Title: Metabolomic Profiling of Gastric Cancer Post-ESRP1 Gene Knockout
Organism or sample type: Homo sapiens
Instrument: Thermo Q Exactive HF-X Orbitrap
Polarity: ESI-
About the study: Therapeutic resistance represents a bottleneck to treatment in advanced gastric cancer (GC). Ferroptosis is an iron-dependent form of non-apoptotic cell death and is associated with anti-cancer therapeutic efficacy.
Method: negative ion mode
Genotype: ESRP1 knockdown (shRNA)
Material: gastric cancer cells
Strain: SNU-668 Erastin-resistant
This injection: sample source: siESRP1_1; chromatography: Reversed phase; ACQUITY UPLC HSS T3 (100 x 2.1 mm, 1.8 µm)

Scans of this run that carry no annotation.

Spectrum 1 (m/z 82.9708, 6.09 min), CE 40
- (52.1687, 78)
- (55.4917, 89)
- (56.6821, 77)
- (58.1062, 87)
- (59.4815, 71)
- (60.3005, 71)
- (62.5963, 91)
- (67.5381, 71)
- (67.7848, 78)
- (69.6361, 77)
- (71.5102, 76)
- (77.1631, 80)
- (77.4971, 84)
- (80.1619, 100)

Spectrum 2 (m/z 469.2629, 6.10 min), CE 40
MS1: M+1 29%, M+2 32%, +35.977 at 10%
- (92.9272, 2)
- (103.8941, 1)
- (165.0918, 1)
- (303.1079, 4)
- (346.2755, 2)
- (347.2889, 2)
- (365.2995, 1)
- (411.3044, 33)
- (412.3095, 6)
- (435.0335, 1)
- (469.2619, 100)

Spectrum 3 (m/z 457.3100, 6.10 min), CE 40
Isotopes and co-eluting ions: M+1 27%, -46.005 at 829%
- (92.9268, 17)
- (113.9044, 5)
- (266.8087, 8)
- (268.7994, 6)
- (411.3035, 100)
- (412.3054, 32)

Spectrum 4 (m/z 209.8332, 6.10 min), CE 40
- (61.9872, 100)

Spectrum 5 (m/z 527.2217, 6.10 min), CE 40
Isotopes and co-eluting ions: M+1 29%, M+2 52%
- (61.9881, 4)
- (92.9269, 100)
- (94.9241, 28)
- (126.1143, 4)
- (256.8857, 5)
- (293.8235, 4)
- (396.8014, 4)
- (411.3067, 5)
- (469.2601, 12)
- (527.2223, 17)

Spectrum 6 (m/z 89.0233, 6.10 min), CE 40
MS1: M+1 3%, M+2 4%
- (71.0126, 2)
- (72.3066, 1)
- (87.0075, 2)
- (89.0233, 100)

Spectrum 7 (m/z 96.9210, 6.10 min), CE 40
- (56.5669, 7)
- (78.9579, 60)
- (80.1473, 8)
- (90.5384, 6)
- (96.9210, 100)

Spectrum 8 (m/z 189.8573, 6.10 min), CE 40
- (61.9873, 18)
- (102.9470, 3)
- (143.8643, 100)
- (143.8868, 2)
- (144.8652, 2)
- (145.8620, 14)
- (161.8750, 13)
- (163.8708, 2)
- (189.8574, 12)

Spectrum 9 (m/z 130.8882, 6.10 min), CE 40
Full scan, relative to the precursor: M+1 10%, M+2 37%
- (61.9871, 7)
- (88.0379, 2)
- (115.9190, 11)
- (130.8883, 100)

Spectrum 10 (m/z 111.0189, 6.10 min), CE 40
- (68.9945, 52)
- (111.0187, 100)

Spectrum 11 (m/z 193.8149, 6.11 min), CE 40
- (158.8458, 10)
- (160.8413, 100)
- (193.8150, 5)

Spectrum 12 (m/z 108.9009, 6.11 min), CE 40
- (108.9007, 100)

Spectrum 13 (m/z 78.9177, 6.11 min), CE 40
- (78.9177, 100)
- (78.9581, 3)

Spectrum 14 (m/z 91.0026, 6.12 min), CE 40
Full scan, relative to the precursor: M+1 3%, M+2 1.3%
- (81.3597, 100)

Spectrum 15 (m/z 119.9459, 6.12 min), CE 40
- (61.9872, 100)
- (119.9459, 3)

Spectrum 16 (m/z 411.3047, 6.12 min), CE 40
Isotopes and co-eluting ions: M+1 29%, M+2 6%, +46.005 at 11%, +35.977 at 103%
- (183.0104, 1)
- (212.7710, 1)
- (290.2226, 2)
- (291.2311, 1)
- (303.1167, 1)
- (328.2727, 1)
- (345.2757, 1)
- (346.2797, 2)
- (347.2901, 4)
- (348.2936, 1)
- (353.1817, 2)
- (366.3078, 1)
- (367.3154, 1)
- (411.3049, 100)

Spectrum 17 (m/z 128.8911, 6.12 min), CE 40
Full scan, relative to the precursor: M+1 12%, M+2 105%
- (61.9872, 19)
- (128.8917, 100)

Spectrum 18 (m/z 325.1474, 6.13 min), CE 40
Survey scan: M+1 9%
- (79.9566, 9)
- (92.9270, 42)
- (155.9877, 17)
- (170.0037, 10)
- (183.0111, 100)
- (184.0163, 15)
- (211.0034, 7)
- (261.1852, 43)
- (262.1887, 7)
- (266.8037, 7)

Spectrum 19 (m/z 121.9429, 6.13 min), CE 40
- (61.9872, 100)
- (65.5482, 2)
- (81.4305, 3)
- (94.0284, 2)
- (95.7576, 2)
- (107.2058, 2)
- (121.9436, 6)

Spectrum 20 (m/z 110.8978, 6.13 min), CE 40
- (68.9949, 67)
- (110.8985, 100)

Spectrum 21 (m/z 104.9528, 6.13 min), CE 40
- (80.2874, 100)

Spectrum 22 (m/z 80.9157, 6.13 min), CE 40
- (80.9157, 100)
- (80.9379, 1)

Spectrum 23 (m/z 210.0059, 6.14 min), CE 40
- (61.9872, 100)

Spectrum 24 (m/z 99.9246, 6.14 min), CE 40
- (53.2390, 3)
- (64.9902, 4)
- (99.9245, 100)

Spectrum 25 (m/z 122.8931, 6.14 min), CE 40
- (54.5758, 16)
- (60.9408, 18)
- (122.8931, 100)

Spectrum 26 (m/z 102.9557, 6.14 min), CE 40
- (53.0441, 85)
- (57.8942, 94)
- (70.9102, 88)
- (71.0476, 95)
- (74.0896, 93)
- (80.0523, 79)
- (80.1046, 83)
- (82.1129, 100)
- (86.0232, 93)
- (90.0150, 79)

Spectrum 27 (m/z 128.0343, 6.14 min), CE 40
- (61.9870, 46)
- (128.0343, 100)

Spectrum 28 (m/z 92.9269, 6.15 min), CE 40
- (55.0385, 1)
- (92.9269, 100)

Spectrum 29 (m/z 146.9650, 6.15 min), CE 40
- (61.9872, 100)
- (120.9539, 3)

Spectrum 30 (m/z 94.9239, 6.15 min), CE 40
- (78.9578, 8)
- (79.9562, 1)
- (94.9240, 100)

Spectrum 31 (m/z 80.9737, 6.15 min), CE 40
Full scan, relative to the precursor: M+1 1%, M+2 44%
- (80.9157, 100)
- (80.9375, 1)

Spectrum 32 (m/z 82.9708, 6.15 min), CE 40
- (81.2008, 100)

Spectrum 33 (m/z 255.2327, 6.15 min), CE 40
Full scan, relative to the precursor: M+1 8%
- (74.0234, 2)
- (138.9196, 2)
- (167.1706, 2)
- (219.8464, 4)
- (255.2329, 100)

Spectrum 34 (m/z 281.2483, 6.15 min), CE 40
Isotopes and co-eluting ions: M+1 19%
- (61.9875, 3)
- (92.9269, 18)
- (150.8859, 3)
- (155.9102, 2)
- (183.0107, 3)
- (281.2486, 100)

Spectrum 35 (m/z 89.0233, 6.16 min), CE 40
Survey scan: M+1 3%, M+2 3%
- (71.0127, 2)
- (87.0076, 2)
- (89.0233, 100)

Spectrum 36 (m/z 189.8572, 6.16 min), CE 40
- (61.9872, 23)
- (102.9477, 2)
- (143.8644, 100)
- (144.8642, 3)
- (145.8618, 16)
- (161.8745, 11)
- (189.8572, 12)

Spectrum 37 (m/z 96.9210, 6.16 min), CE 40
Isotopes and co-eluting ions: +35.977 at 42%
- (60.3276, 5)
- (61.7204, 6)
- (78.9579, 48)
- (87.4633, 6)
- (96.9211, 100)

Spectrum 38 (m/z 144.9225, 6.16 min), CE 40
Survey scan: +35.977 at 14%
- (61.9872, 100)
- (100.9314, 2)
- (115.9195, 3)

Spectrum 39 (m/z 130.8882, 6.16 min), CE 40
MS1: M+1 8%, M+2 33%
- (61.9873, 30)
- (64.9940, 4)
- (100.9322, 13)
- (113.9242, 5)
- (115.9196, 76)
- (130.8886, 100)

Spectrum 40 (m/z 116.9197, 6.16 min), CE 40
- (99.9247, 100)
- (99.9464, 3)
- (100.9247, 26)
- (101.9227, 4)

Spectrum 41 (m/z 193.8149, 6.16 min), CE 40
- (158.8458, 10)
- (160.8413, 100)
- (193.8151, 4)

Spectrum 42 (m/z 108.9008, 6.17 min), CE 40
- (52.6465, 31)
- (62.1210, 23)
- (94.7076, 28)
- (108.9004, 100)

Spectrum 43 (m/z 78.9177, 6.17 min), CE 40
- (78.9177, 100)
- (78.9387, 1)
- (78.9580, 3)

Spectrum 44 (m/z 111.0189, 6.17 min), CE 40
- (68.9949, 49)
- (103.1306, 18)
- (111.0191, 100)

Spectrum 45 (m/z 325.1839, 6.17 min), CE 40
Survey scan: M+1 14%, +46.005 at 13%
- (92.9269, 35)
- (96.9596, 7)
- (150.8883, 5)
- (155.9878, 9)
- (170.0025, 9)
- (183.0113, 100)
- (183.0448, 8)
- (184.0172, 15)
- (197.0287, 9)
- (199.0068, 8)
- (200.9353, 5)
- (261.1871, 12)
- (265.1494, 12)

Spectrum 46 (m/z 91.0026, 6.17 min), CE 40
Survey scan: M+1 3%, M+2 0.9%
- (69.8696, 100)

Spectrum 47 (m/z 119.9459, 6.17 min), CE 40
- (61.9872, 100)
- (119.9461, 3)

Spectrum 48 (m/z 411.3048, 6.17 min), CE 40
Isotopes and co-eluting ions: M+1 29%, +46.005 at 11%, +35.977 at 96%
- (61.9866, 1)
- (75.9068, 1)
- (92.9263, 1)
- (136.8985, 1)
- (212.7801, 2)
- (290.2235, 2)
- (303.0539, 2)
- (303.1331, 2)
- (328.2727, 1)
- (346.2793, 2)
- (347.2896, 3)
- (348.2945, 1)
- (353.1763, 3)
- (411.3050, 100)

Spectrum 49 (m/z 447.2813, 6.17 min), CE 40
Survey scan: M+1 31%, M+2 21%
- (94.9241, 60)
- (216.8421, 43)
- (411.3003, 100)
- (447.2847, 67)

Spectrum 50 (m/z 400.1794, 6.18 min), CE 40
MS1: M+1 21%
- (61.9871, 21)
- (92.9268, 16)
- (183.0116, 100)
- (184.0152, 9)
- (197.0271, 22)
- (198.0355, 10)
- (225.0582, 14)
- (239.0743, 22)
- (269.0836, 14)
- (283.0978, 9)
- (297.1165, 20)
- (303.1106, 17)
- (311.1339, 15)
- (325.1465, 23)

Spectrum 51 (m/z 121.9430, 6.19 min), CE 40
- (61.9872, 100)
- (121.9430, 3)

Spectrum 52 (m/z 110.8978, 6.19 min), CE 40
- (55.1701, 30)
- (68.9945, 100)
- (110.8979, 100)

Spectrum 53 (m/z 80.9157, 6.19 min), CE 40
- (80.9157, 100)

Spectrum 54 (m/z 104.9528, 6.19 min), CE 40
- (63.0192, 98)
- (65.0312, 95)
- (66.9638, 85)
- (67.9994, 88)
- (68.9836, 100)
- (77.8782, 87)
- (91.9672, 88)
- (104.9498, 92)

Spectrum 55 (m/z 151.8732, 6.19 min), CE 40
- (92.9266, 47)
- (94.9237, 95)
- (110.9246, 6)
- (118.8994, 9)
- (151.8731, 100)

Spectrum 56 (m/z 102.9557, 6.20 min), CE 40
- (102.9305, 100)

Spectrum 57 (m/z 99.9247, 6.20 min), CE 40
- (65.2073, 2)
- (80.0553, 1)
- (99.9246, 100)

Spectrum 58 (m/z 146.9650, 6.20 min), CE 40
- (61.9872, 100)
- (146.9651, 2)

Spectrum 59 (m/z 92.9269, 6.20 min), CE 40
- (92.9269, 100)

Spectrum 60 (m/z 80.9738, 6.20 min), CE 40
- (80.9157, 100)
